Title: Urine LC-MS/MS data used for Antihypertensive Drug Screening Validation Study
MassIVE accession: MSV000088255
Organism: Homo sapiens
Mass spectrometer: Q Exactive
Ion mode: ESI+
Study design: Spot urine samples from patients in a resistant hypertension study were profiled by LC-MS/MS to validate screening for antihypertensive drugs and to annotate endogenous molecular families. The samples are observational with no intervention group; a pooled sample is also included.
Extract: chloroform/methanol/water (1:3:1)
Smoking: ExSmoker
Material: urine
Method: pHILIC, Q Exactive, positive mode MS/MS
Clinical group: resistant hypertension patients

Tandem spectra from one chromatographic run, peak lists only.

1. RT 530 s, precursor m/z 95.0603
|m/z (Th)|intensity|
|-----|-----|
|53.9978|100|
|54.0343|60|
|68.0497|33|
|73.8887|2|
|95.0600|97|

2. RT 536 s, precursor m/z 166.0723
|m/z (Th)|intensity|
|-----|-----|
|114.0657|100|
|115.0694|4|
|124.0500|5|
|142.0610|2|
|149.0454|4|
|166.0730|30|

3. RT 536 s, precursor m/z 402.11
|m/z (Th)|intensity|
|-----|-----|
|62.9294|45|
|112.0499|3|
|114.0657|8|
|122.9617|15|
|123.9819|14|
|151.9770|2|
|166.0040|4|
|175.9900|5|
|193.9980|96|
|204.9126|2|
|210.0830|2|
|217.0138|9|
|289.0478|100|

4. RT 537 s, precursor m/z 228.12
|m/z (Th)|intensity|
|-----|-----|
|86.0712|5|
|114.0657|100|
|115.0624|16|
|115.0695|73|

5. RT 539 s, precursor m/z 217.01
|m/z (Th)|intensity|
|-----|-----|
|62.9290|46|
|71.0600|2|
|109.9656|2|
|112.0499|5|
|121.9655|3|
|122.9617|17|
|123.9819|9|
|151.9770|3|
|175.9874|4|
|193.9983|100|

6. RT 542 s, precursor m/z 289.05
|m/z (Th)|intensity|
|-----|-----|
|62.9294|26|
|112.0500|3|
|114.0657|100|
|115.0694|5|
|122.9616|10|
|123.9818|6|
|151.9764|2|
|175.9860|2|
|193.9981|53|
|217.0136|6|
|227.1233|4|
|229.1537|4|
|289.0479|33|

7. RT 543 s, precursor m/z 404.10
|m/z (Th)|intensity|
|-----|-----|
|64.9275|53|
|109.9055|5|
|124.9592|7|
|154.0486|6|
|195.9967|77|
|211.1091|6|
|291.0438|100|
|291.1051|9|

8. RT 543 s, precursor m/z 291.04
|m/z (Th)|intensity|
|-----|-----|
|64.9275|53|
|112.0499|6|
|124.9593|18|
|125.9802|10|
|154.0468|6|
|177.9866|4|
|195.9971|100|
|219.0132|13|
|291.0439|58|

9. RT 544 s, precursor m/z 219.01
|m/z (Th)|intensity|
|-----|-----|
|64.9275|49|
|112.0510|4|
|124.9591|15|
|125.9802|7|
|168.0019|3|
|195.9970|100|
|219.0134|12|

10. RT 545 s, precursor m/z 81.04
|m/z (Th)|intensity|
|-----|-----|
|53.9977|29|
|54.0343|100|

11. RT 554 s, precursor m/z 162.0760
|m/z (Th)|intensity|
|-----|-----|
|53.0027|3|
|56.0132|8|
|69.0336|14|
|74.0233|14|
|74.0601|2|
|76.0395|100|
|84.0444|4|
|87.0442|23|
|98.0601|3|
|102.0547|3|
|116.0699|2|
|120.0640|2|
|126.0554|7|
|144.0652|11|
|162.0766|8|

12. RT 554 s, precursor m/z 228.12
|m/z (Th)|intensity|
|-----|-----|
|83.0600|2|
|86.0710|3|
|110.0716|7|
|114.0657|100|
|115.0624|14|
|115.0694|78|
|182.0922|3|

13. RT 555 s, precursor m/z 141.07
|m/z (Th)|intensity|
|-----|-----|
|85.0762|3|
|95.0601|28|
|96.0683|11|
|97.0757|3|
|112.0868|4|
|114.0657|100|
|115.0694|4|
|121.0280|3|
|121.9667|4|
|123.0548|3|
|136.0483|2|

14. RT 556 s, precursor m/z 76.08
|m/z (Th)|intensity|
|-----|-----|
|58.0655|100|
|59.0730|57|

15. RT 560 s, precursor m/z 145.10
|m/z (Th)|intensity|
|-----|-----|
|58.0656|9|
|59.0689|9|
|62.9294|100|
|84.0810|4|
|85.0844|10|
|99.0999|4|
|103.9552|5|
|121.9667|91|

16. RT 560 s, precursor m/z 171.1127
|m/z (Th)|intensity|
|-----|-----|
|55.0543|2|
|57.0575|12|
|58.0651|2|
|72.0447|4|
|81.0447|2|
|84.0446|4|
|84.0804|9|
|89.0707|2|
|98.0961|2|
|108.0807|8|
|125.0705|2|
|125.1078|100|
|154.0867|2|
|171.1135|70|

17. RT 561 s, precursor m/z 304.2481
|m/z (Th)|intensity|
|-----|-----|
|53.0024|6|
|55.0544|10|
|69.0700|79|
|83.0851|3|
|85.0286|4|
|111.1164|100|
|128.0699|2|
|199.1684|12|

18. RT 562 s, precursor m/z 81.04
|m/z (Th)|intensity|
|-----|-----|
|53.9977|33|
|54.0343|100|

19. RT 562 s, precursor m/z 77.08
|m/z (Th)|intensity|
|-----|-----|
|59.0688|100|
|60.0766|64|
|77.0788|29|

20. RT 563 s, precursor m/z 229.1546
|m/z (Th)|intensity|
|-----|-----|
|58.0652|9|
|60.0812|7|
|68.0496|3|
|70.0651|70|
|96.0810|8|
|114.0555|4|
|124.0749|3|
|142.0865|27|
|229.1533|100|

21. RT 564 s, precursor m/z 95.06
|m/z (Th)|intensity|
|-----|-----|
|53.9978|94|
|54.0343|64|
|55.0415|2|
|68.0497|18|
|95.0602|100|

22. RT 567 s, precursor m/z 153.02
|m/z (Th)|intensity|
|-----|-----|
|58.0655|4|
|59.0730|4|
|62.9901|100|
|65.0059|30|
|76.0753|6|
|77.0789|5|
|78.0796|7|
|89.0228|35|
|96.0505|3|
|107.0163|64|
|110.0597|4|
|125.0812|5|

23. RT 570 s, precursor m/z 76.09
|m/z (Th)|intensity|
|-----|-----|
|58.0655|100|
|59.0730|57|

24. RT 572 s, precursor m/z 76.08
|m/z (Th)|intensity|
|-----|-----|
|58.0655|100|
|59.0730|60|

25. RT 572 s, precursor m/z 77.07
|m/z (Th)|intensity|
|-----|-----|
|59.0688|100|
|60.0766|68|

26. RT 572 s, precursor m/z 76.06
|m/z (Th)|intensity|
|-----|-----|
|58.0655|100|
|59.0730|59|

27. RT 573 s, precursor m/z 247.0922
|m/z (Th)|intensity|
|-----|-----|
|57.0336|2|
|69.0335|6|
|70.0289|9|
|71.0128|7|
|85.0287|21|
|86.0960|2|
|87.0549|5|
|88.0392|6|
|90.0549|38|
|97.0286|23|
|111.0554|22|
|114.0657|4|
|115.0390|13|
|115.0694|2|
|157.0609|19|
|224.0355|2|
|229.0808|2|
|247.0929|100|

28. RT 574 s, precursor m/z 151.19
|m/z (Th)|intensity|
|-----|-----|
|58.0655|34|
|59.0731|27|
|76.0759|100|

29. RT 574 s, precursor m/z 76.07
|m/z (Th)|intensity|
|-----|-----|
|58.0654|100|
|59.0734|57|

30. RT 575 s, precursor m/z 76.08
|m/z (Th)|intensity|
|-----|-----|
|58.0655|100|
|59.0734|58|

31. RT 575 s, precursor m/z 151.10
|m/z (Th)|intensity|
|-----|-----|
|58.0655|32|
|59.0731|26|
|76.0759|100|

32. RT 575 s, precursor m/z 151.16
|m/z (Th)|intensity|
|-----|-----|
|58.0655|33|
|59.0730|25|
|76.0759|100|

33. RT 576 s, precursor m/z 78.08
|m/z (Th)|intensity|
|-----|-----|
|58.0655|100|
|59.0731|61|
|60.0660|5|
|60.0722|17|
|61.0736|4|
|61.0801|14|
|78.0799|28|

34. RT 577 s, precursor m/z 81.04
|m/z (Th)|intensity|
|-----|-----|
|53.9978|38|
|54.0343|100|

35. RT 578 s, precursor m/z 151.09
|m/z (Th)|intensity|
|-----|-----|
|58.0656|32|
|59.0731|27|
|76.0759|100|

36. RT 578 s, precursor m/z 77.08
|m/z (Th)|intensity|
|-----|-----|
|59.0689|100|
|60.0767|64|
|77.0789|30|

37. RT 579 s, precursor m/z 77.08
|m/z (Th)|intensity|
|-----|-----|
|59.0688|100|
|60.0766|68|
|77.0788|29|

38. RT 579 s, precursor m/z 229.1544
|m/z (Th)|intensity|
|-----|-----|
|58.0652|8|
|60.0809|5|
|68.0496|2|
|70.0651|69|
|96.0810|10|
|114.0552|5|
|114.0910|2|
|124.0761|2|
|142.0865|27|
|229.1532|100|

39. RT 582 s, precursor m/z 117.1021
|m/z (Th)|intensity|
|-----|-----|
|58.0654|90|
|59.0730|51|
|76.0758|100|

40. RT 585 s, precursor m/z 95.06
|m/z (Th)|intensity|
|-----|-----|
|53.9978|100|
|54.0343|57|
|68.0496|17|
|95.0600|80|

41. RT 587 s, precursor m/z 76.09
|m/z (Th)|intensity|
|-----|-----|
|58.0655|100|
|59.0730|58|

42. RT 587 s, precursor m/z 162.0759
|m/z (Th)|intensity|
|-----|-----|
|55.0180|16|
|55.0547|7|
|56.0498|5|
|62.0603|11|
|70.0289|12|
|70.0649|5|
|73.0282|7|
|98.0601|29|
|101.0231|11|
|116.0710|5|
|126.0553|100|
|144.0652|42|
|162.0766|4|

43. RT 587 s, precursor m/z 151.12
|m/z (Th)|intensity|
|-----|-----|
|58.0656|32|
|59.0731|27|
|76.0760|100|

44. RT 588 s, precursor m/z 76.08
|m/z (Th)|intensity|
|-----|-----|
|58.0655|100|
|59.0730|64|

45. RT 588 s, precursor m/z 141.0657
|m/z (Th)|intensity|
|-----|-----|
|54.0342|3|
|68.0496|7|
|81.0447|100|
|85.0762|6|
|95.0600|59|
|97.0756|2|
|99.0549|3|
|112.0869|9|
|123.0547|83|
|141.0654|27|

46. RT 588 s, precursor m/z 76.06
|m/z (Th)|intensity|
|-----|-----|
|58.0655|100|
|59.0730|62|

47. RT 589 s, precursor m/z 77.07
|m/z (Th)|intensity|
|-----|-----|
|59.0688|100|
|60.0766|62|

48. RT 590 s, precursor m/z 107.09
|m/z (Th)|intensity|
|-----|-----|
|58.0652|38|
|59.0688|100|
|62.9819|4|
|89.0787|9|
|90.0871|12|
|107.0897|74|

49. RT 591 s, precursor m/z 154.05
|m/z (Th)|intensity|
|-----|-----|
|53.0389|3|
|80.0491|13|
|108.0444|23|
|109.0523|49|
|126.0552|30|
|136.0393|12|
|154.0501|100|

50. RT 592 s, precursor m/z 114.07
|m/z (Th)|intensity|
|-----|-----|
|66.0742|12|
|86.0711|100|
|99.9928|12|
|104.0812|24|

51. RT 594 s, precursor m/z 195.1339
|m/z (Th)|intensity|
|-----|-----|
|58.0655|34|
|59.0731|28|
|76.0759|100|
|89.0595|4|

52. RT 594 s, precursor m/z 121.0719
|m/z (Th)|intensity|
|-----|-----|
|58.0652|14|
|59.0689|39|
|61.0399|100|
|104.0661|2|
|121.0686|21|

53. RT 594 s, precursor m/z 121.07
|m/z (Th)|intensity|
|-----|-----|
|58.0655|16|
|59.0687|42|
|61.0397|100|
|104.0658|4|
|121.0696|24|

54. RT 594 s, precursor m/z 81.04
|m/z (Th)|intensity|
|-----|-----|
|53.0389|2|
|53.9977|26|
|54.0342|100|
|62.9113|2|

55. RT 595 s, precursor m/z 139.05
|m/z (Th)|intensity|
|-----|-----|
|53.0023|3|
|56.9652|19|
|66.0340|10|
|68.0496|4|
|70.0649|4|
|81.0447|14|
|93.0445|73|
|95.0602|27|
|98.0960|3|
|111.0553|8|
|111.0908|4|
|121.0394|100|
|122.0600|2|
|122.0715|4|
|139.0500|99|

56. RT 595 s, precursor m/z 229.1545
|m/z (Th)|intensity|
|-----|-----|
|58.0656|9|
|60.0811|6|
|68.0496|2|
|70.0650|67|
|96.0810|7|
|114.0556|3|
|114.0911|2|
|142.0865|29|
|229.1532|100|

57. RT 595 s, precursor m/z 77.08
|m/z (Th)|intensity|
|-----|-----|
|59.0688|100|
|60.0703|8|
|60.0766|66|
|77.0788|31|

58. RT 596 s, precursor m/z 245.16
|m/z (Th)|intensity|
|-----|-----|
|70.0650|75|
|71.0492|8|
|71.0607|38|
|72.0804|6|
|112.0757|6|
|114.0911|4|
|115.0870|14|
|116.0710|22|
|125.1077|6|
|126.0661|8|
|126.8281|4|
|157.0981|7|
|158.0817|33|
|175.1076|15|
|214.1170|7|
|245.1605|100|

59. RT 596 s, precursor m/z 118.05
|m/z (Th)|intensity|
|-----|-----|
|58.0652|100|
|59.0731|63|
|72.0804|4|

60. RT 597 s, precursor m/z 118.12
|m/z (Th)|intensity|
|-----|-----|
|58.0656|100|
|59.0731|68|
|72.0810|5|

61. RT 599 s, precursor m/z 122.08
|m/z (Th)|intensity|
|-----|-----|
|58.0656|16|
|61.0398|100|
|62.0370|36|
|62.0431|59|

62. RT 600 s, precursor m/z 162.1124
|m/z (Th)|intensity|
|-----|-----|
|58.0653|73|
|61.0397|3|
|72.0805|23|
|88.0753|6|
|118.0859|6|
|162.1118|100|

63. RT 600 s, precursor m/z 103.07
|m/z (Th)|intensity|
|-----|-----|
|61.0398|100|
|62.0370|29|
|62.0430|45|

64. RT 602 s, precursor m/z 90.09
|m/z (Th)|intensity|
|-----|-----|
|57.0573|3|
|70.0650|13|
|72.0810|100|
|90.0912|49|

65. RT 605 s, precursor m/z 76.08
|m/z (Th)|intensity|
|-----|-----|
|58.0655|100|
|59.0730|59|

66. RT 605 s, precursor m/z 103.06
|m/z (Th)|intensity|
|-----|-----|
|61.0398|100|
|62.0371|31|
|62.0431|45|

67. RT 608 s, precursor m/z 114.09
|m/z (Th)|intensity|
|-----|-----|
|68.0497|6|
|86.0604|16|
|86.0711|45|
|104.0822|8|
|114.0912|100|

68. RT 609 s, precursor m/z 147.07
|m/z (Th)|intensity|
|-----|-----|
|64.9275|100|
|105.9532|5|
|123.9649|78|

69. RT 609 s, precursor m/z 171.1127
|m/z (Th)|intensity|
|-----|-----|
|55.0543|4|
|57.0575|8|
|72.0446|12|
|72.0804|2|
|84.0809|6|
|89.0707|5|
|108.0806|13|
|125.1078|100|
|154.0866|3|
|171.1134|79|

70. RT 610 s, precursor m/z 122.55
|m/z (Th)|intensity|
|-----|-----|
|61.0398|100|
|62.0369|31|
|62.0434|43|
|63.0440|16|
|119.0300|3|

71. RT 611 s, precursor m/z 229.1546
|m/z (Th)|intensity|
|-----|-----|
|58.0653|11|
|60.0811|6|
|68.0496|3|
|70.0651|77|
|96.0809|9|
|114.0555|5|
|114.0911|2|
|124.0749|3|
|142.0865|29|
|229.1532|100|

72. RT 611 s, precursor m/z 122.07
|m/z (Th)|intensity|
|-----|-----|
|61.0399|100|
|62.0371|41|
|62.0431|58|

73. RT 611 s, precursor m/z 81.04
|m/z (Th)|intensity|
|-----|-----|
|53.9978|28|
|54.0342|100|
|72.9141|2|
|73.0910|2|

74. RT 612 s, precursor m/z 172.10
|m/z (Th)|intensity|
|-----|-----|
|62.9293|10|
|82.0645|8|
|83.0727|84|
|120.9144|6|
|126.1105|45|
|129.9138|6|
|154.0866|9|
|155.0948|13|
|172.0965|100|
